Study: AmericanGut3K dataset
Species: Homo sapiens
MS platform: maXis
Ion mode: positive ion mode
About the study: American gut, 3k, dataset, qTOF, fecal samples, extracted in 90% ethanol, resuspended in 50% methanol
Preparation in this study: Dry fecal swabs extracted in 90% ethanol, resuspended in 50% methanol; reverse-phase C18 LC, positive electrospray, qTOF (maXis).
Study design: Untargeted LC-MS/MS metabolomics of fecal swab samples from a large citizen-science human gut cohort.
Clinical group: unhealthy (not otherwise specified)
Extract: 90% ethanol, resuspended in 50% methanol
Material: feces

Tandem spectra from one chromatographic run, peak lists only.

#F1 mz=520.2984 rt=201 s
87.0457  12
89.0604  100
101.0588  11
133.0858  75
134.0892  9
177.1121  30
221.1369  10
349.1823  11
393.2082  9
437.2404  8
481.2634  11
482.2718  7
509.3014  7
520.2925  15

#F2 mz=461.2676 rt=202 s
87.0452  8
89.0601  100
102.0676  9
103.0400  15
124.0822  10
133.0868  89
144.0779  20
166.0906  33
177.1136  48
188.1042  35
199.1249  9
210.1174  17
221.1404  14
265.1644  10

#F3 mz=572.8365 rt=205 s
89.0605  71
133.0870  99
177.1152  45
221.1399  19
437.2386  14
537.2908  18
542.3056  13
553.3339  19
561.8464  27
564.3211  100
564.8232  66
565.3204  14
565.8297  21
570.3162  13

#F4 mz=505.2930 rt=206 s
89.0606  100
124.0827  11
133.0858  94
144.0777  16
155.1004  13
166.0911  29
177.1129  48
188.1038  21
210.1172  10
221.1387  34
232.1295  20
254.1445  13
265.1655  19
502.2572  14

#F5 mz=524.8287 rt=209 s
87.0430  8
89.0608  67
133.0867  73
144.0785  12
155.0998  9
166.0894  12
177.1121  29
188.1037  19
199.1271  9
210.1166  10
221.1392  20
232.1317  12
243.1519  15
523.2751  100

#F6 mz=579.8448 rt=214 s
89.0605  93
133.0854  100
144.0782  34
166.0929  31
177.1122  59
199.1263  14
221.1395  23
232.1281  15
276.1580  19
568.8593  17
569.3576  15
571.3334  53
571.8334  34
579.8453  69

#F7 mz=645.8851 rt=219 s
89.0599  67
133.0870  75
175.0983  13
177.1122  23
188.1031  16
221.1444  14
254.1415  13
634.9008  20
635.3965  20
637.3731  45
637.8749  29
643.4141  18
643.9077  24
645.8862  100

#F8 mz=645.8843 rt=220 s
87.0450  21
89.0607  100
103.0391  17
133.0873  78
155.1014  19
177.1122  59
199.1241  13
221.1391  18
232.1340  11
265.1671  13
637.3724  25
643.4098  16
643.9117  14
645.8904  51

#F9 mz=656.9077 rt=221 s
89.0603  44
133.0870  67
144.0784  9
166.0910  10
177.1120  37
188.1041  10
210.1130  9
221.1389  16
232.1287  10
265.1692  8
653.3781  12
653.8745  10
655.3530  100
656.9090  15

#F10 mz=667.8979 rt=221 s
89.0604  55
133.0851  50
144.0764  25
177.1119  40
188.0978  12
221.1388  15
298.1662  10
525.2994  8
656.9042  14
659.3863  40
659.8773  16
665.4222  42
665.9280  25
667.8979  100

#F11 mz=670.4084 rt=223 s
87.0457  19
89.0602  91
133.0869  100
147.0659  18
166.0918  18
175.0972  16
177.1141  85
221.1380  36
243.1590  24
265.1663  27
659.8895  15
667.3688  25
667.8967  23
668.4085  24

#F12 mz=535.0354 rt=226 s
177.1133  5
183.9529  20
188.0738  25
260.9776  6
293.9566  6
300.9921  8
301.9803  9
302.9893  68
303.9922  10
347.9673  8
348.9758  35
349.9804  12
533.0416  8
535.0339  100

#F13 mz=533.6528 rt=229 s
89.0607  99
124.0813  27
133.0863  100
134.0927  24
144.0772  29
155.1029  20
166.0893  49
177.1121  54
188.1044  26
210.1183  28
221.1376  43
232.1284  33
254.1412  17
531.3045  15

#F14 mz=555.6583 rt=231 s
80.0546  18
89.0592  94
124.0814  23
133.0868  100
144.0777  15
166.0896  20
177.1102  40
188.1035  34
199.1258  25
215.1285  83
221.1391  54
232.1306  16
254.1482  17
523.3162  16

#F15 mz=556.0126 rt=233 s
80.0574  19
89.0606  100
103.0406  22
124.0810  24
133.0854  83
144.0795  19
146.0940  24
155.1018  40
168.1044  24
177.1123  65
188.1027  29
199.1235  22
215.1294  14
221.1396  40

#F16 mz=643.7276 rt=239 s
89.0605  90
103.0375  26
117.0945  25
133.0858  100
146.0937  14
155.0974  22
166.0906  20
177.1125  67
188.1032  44
199.1210  14
210.1145  23
221.1388  45
232.1324  15
261.1318  14

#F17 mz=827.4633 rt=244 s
83.0498  4
215.1304  6
216.1321  5
260.1624  3
303.1379  4
489.2161  4
531.0609  5
535.3273  3
576.2341  3
797.6791  3
823.4674  4
823.5167  7
824.5160  3
827.4583  100

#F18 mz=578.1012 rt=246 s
87.0452  16
89.0604  90
124.0824  30
133.0873  100
146.0928  12
155.1031  29
164.1107  9
168.1069  12
177.1133  49
188.1052  17
199.1247  10
221.1377  27
232.1278  16
243.1486  12

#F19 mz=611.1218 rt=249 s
80.0574  16
89.0607  100
102.0674  31
124.0817  50
133.0876  67
134.0882  22
146.0927  34
155.0983  35
168.1089  23
177.1132  77
199.1234  57
221.1406  37
302.1587  15
397.2451  15

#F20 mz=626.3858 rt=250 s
89.0595  14
133.0877  7
175.0951  6
177.1143  18
199.1292  8
221.1385  7
245.9370  9
274.9285  7
476.9919  11
540.0046  6
541.0115  8
622.0287  9
623.0315  100
624.0317  23

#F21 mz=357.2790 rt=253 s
81.0719  11
95.0829  14
109.0988  10
121.0996  11
159.1179  11
187.1503  14
199.1490  13
202.1652  10
225.1615  13
243.1820  8
247.1684  17
261.1847  8
355.2648  15
357.2809  100

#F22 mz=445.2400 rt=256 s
159.1237  12
177.1162  11
194.8761  12
209.0630  11
209.1317  17
264.2228  15
311.2013  13
355.2251  13
360.7285  12
383.1304  13
401.1325  14
404.2646  13
443.3490  11
445.2391  100

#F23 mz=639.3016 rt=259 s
89.0600  21
102.0676  7
124.0813  14
133.0869  16
177.1123  19
199.1258  6
301.1554  25
329.1495  12
413.1700  7
429.1661  32
430.1646  11
431.1802  19
516.2345  20
639.3001  100

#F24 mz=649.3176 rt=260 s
89.0613  15
102.0678  4
124.0821  6
133.0841  14
146.0934  5
155.0992  10
161.1163  4
168.1089  4
177.1109  14
220.8140  3
454.1796  4
631.3242  4
646.3740  5
649.3186  100

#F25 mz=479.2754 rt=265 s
123.0565  60
133.0913  26
160.0748  15
161.0930  15
174.0886  30
225.1041  19
255.0989  57
286.2136  41
293.0411  21
304.2254  18
330.2065  19
418.2544  100
462.2506  55
479.2785  78

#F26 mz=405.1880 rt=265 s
143.0879  16
174.0899  9
179.1058  10
225.1909  10
245.0792  9
249.1339  10
315.1316  11
341.1759  9
351.1790  10
385.2224  11
387.2597  11
395.1722  11
403.2427  11
405.1897  100

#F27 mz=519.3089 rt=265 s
131.0880  11
145.0142  11
155.1039  20
199.1284  9
234.2355  9
262.1506  12
267.2118  9
335.2349  10
447.2920  34
448.2918  11
473.1568  11
507.5871  10
517.3139  36
519.3146  100

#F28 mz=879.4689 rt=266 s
133.0857  22
159.1025  14
189.1026  15
271.1583  16
434.2078  55
448.2239  18
506.2309  17
507.2345  23
508.2457  23
631.3132  87
632.3123  24
633.3161  20
767.7088  15
879.4647  100

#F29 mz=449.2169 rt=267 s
105.0726  3
161.1352  3
177.9547  4
186.1462  3
223.2030  3
237.1319  3
263.1771  3
275.0820  3
294.9477  3
403.2174  3
424.0999  3
428.4609  3
430.1871  3
449.2147  100

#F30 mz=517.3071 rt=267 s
119.0887  14
146.0941  11
159.1176  12
199.1182  12
203.1508  13
207.1163  15
281.0839  14
300.7706  19
447.2936  20
448.2940  19
514.2930  29
515.3070  17
515.3828  11
517.3038  100

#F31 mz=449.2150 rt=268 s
147.1171  7
150.1362  8
191.1419  4
197.0572  4
276.1232  4
285.1038  4
295.1280  4
375.2387  4
404.1587  4
413.2694  8
433.1969  4
447.2541  6
447.2802  8
449.2147  100

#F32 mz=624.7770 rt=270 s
331.9532  3
343.1658  23
344.1704  5
393.9735  3
423.0878  3
528.1487  6
530.1453  4
540.0070  7
558.0121  3
591.3187  13
592.3187  4
622.0293  100
623.0318  16

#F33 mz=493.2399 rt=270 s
89.0616  9
113.0604  9
121.0845  7
135.1161  10
261.1276  9
270.2352  8
313.1941  7
361.2432  9
375.2352  7
437.2533  9
482.3038  10
490.3260  8
491.3124  15
493.2451  100

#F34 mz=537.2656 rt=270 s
89.0595  7
105.0735  5
133.0846  16
162.1152  5
213.7955  5
219.1798  5
243.0710  5
353.2670  5
393.2035  5
479.2595  7
535.2893  9
535.3257  6
535.3474  6
537.2681  100

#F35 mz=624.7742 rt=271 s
343.1653  25
344.1694  8
393.9709  4
466.2347  4
477.9886  3
528.1476  8
529.1522  3
530.1467  4
532.1476  3
540.0079  6
591.3169  14
592.3200  5
622.0290  100
623.0323  19

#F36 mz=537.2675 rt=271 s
89.0589  12
133.0847  6
198.8465  5
243.1527  6
271.1420  6
280.1722  6
309.7900  6
403.2216  6
437.2367  6
523.2772  7
534.2962  7
535.3156  9
535.3862  5
537.2685  100

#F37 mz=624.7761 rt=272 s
343.1651  40
344.1698  9
466.2315  6
467.2386  7
477.9902  5
528.1463  10
529.1522  4
530.1482  7
532.1461  5
540.0095  7
591.3201  23
592.3214  9
622.0281  100
623.0325  18

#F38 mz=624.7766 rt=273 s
343.1658  41
344.1696  9
405.0780  4
466.2345  7
467.2407  4
528.1477  11
530.1445  7
532.1439  5
540.0047  6
591.3178  31
592.3220  13
593.3342  5
622.0291  100
623.0311  17

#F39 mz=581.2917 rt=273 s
80.0540  11
89.0583  22
102.0670  11
108.8716  9
133.0882  14
155.1007  17
168.1132  9
177.1131  15
183.1410  10
243.1470  12
305.1550  9
523.6476  11
579.3456  9
581.2927  100

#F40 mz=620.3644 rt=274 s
245.9385  10
343.1660  100
344.1703  33
405.0772  12
413.9776  10
466.2348  16
467.2365  12
477.9895  11
528.1494  35
529.1512  10
530.1465  17
540.0043  23
591.3175  44
592.3215  15

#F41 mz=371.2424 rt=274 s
84.0894  6
122.0620  7
145.0688  6
159.1223  7
173.0959  16
199.1485  7
285.1414  7
329.1877  8
333.2023  6
337.2385  9
369.1861  10
369.2208  10
369.2765  7
371.2410  100

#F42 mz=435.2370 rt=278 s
128.0741  11
162.1387  9
177.1247  11
207.0625  9
296.1950  9
299.1241  9
377.2421  10
383.2253  11
386.1264  13
389.0837  10
398.2502  11
413.9848  11
419.2842  11
435.2329  100

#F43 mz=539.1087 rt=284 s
117.0889  16
175.1319  23
185.1344  9
198.0959  10
225.1250  13
233.1731  12
234.1646  17
301.8447  9
446.1673  11
480.1037  10
481.2413  15
537.2836  10
537.3321  17
539.1071  100

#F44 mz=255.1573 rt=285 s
93.0562  9
109.0652  9
123.0619  6
133.0861  11
138.9853  10
154.0304  8
175.1521  5
178.0768  12
197.0841  11
214.8960  9
222.1080  8
227.1052  11
255.1581  100

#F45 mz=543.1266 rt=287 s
145.1016  4
162.1131  6
394.0820  4
408.1112  5
420.2244  3
423.0943  6
424.0967  4
425.1038  4
426.1031  4
452.1012  4
482.1172  4
484.1189  5
541.1273  100
543.1266  39

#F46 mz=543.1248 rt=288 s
165.0914  3
332.1794  3
361.1836  3
394.0903  4
422.0889  3
425.1072  5
440.1127  5
452.1059  4
484.1144  4
527.3470  3
541.1263  100
541.2609  6
541.3115  5
543.1275  49

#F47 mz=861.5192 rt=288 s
127.0755  9
173.1082  11
215.1327  10
315.2560  10
317.0063  8
378.2313  9
403.2059  8
440.2366  9
449.2473  8
554.1472  8
617.4010  8
817.0457  10
857.5613  9
861.5153  100

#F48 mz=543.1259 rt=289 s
360.1714  5
361.1753  4
397.1097  7
409.0856  3
423.0986  7
424.1101  5
425.0981  5
426.1088  4
452.1051  5
454.1078  3
482.1183  8
483.1193  3
541.1254  100
543.1279  42

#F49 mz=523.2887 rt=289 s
107.0879  6
131.0896  11
148.1213  7
169.0479  8
205.1222  7
218.9975  6
221.1521  8
257.1488  6
294.1872  7
382.1862  6
394.1264  6
467.2201  6
471.3172  7
523.2882  100

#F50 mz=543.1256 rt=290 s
89.0609  7
162.1089  4
360.1721  8
361.1876  4
396.1198  4
423.1015  4
425.0974  4
452.1053  8
455.1260  4
482.1090  6
484.1101  6
541.1269  100
541.2687  12
543.1292  57

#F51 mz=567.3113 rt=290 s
89.0596  8
124.9995  9
141.0684  5
144.0817  5
177.1176  11
193.1256  5
267.1624  6
399.2802  7
508.2215  6
549.8425  5
564.3493  7
565.0978  7
565.2782  7
567.3130  100

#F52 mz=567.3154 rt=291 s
131.0855  10
139.0534  8
145.0610  8
155.0996  12
169.1318  8
229.0688  16
316.2328  8
415.3059  8
434.9718  9
477.2546  9
507.2221  12
564.3491  23
565.3800  12
567.3165  100

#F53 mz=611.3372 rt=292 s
133.0856  100
135.0792  61
144.0754  56
166.1004  69
208.8099  54
304.1702  56
349.2130  66
361.1552  57
460.7709  66
497.1558  89
519.0804  66
556.1685  85
571.2341  59
587.3757  69

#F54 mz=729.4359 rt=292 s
133.0963  14
199.0942  10
271.1505  13
287.1472  18
331.1716  16
348.1424  11
417.2102  11
419.2314  13
475.2550  10
633.3632  11
702.2908  16
727.3131  18
727.4151  13
729.4342  100

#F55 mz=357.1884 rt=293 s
103.8797  10
139.0518  5
139.1446  5
171.1172  6
193.1079  7
207.0458  6
221.1544  7
241.1582  6
246.1549  6
257.1558  6
310.1596  6
322.1921  6
324.1985  6
357.1902  100

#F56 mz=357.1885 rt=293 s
77.0072  9
119.0873  9
147.1201  16
165.0913  9
185.1350  15
187.0012  11
188.1519  17
210.0428  9
270.0893  9
298.1554  9
331.9115  11
355.1370  13
355.2621  13
357.1864  100

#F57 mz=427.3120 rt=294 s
89.0621  4
134.0928  4
163.1150  3
171.1381  100
172.1427  17
177.1118  3
409.2789  23
410.2805  5

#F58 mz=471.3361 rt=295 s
89.0602  4
133.0868  6
143.0343  3
147.1167  3
171.1385  100
172.1425  14
253.2010  4
453.3046  17
454.3146  9
469.2091  4

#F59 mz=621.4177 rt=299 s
227.9263  13
245.9375  21
247.9346  14
269.9388  16
287.9489  15
331.9557  17
393.9703  27
413.9732  15
455.9863  15
475.9916  19
477.9890  19
540.0051  57
558.0212  20
621.4189  100

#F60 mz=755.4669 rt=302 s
80.0567  23
89.0595  30
177.1126  23
188.1181  16
221.1371  19
245.1899  24
265.1631  24
289.2117  29
309.1831  16
333.2471  16
752.4866  30
752.9782  17
753.5000  24
755.4770  100
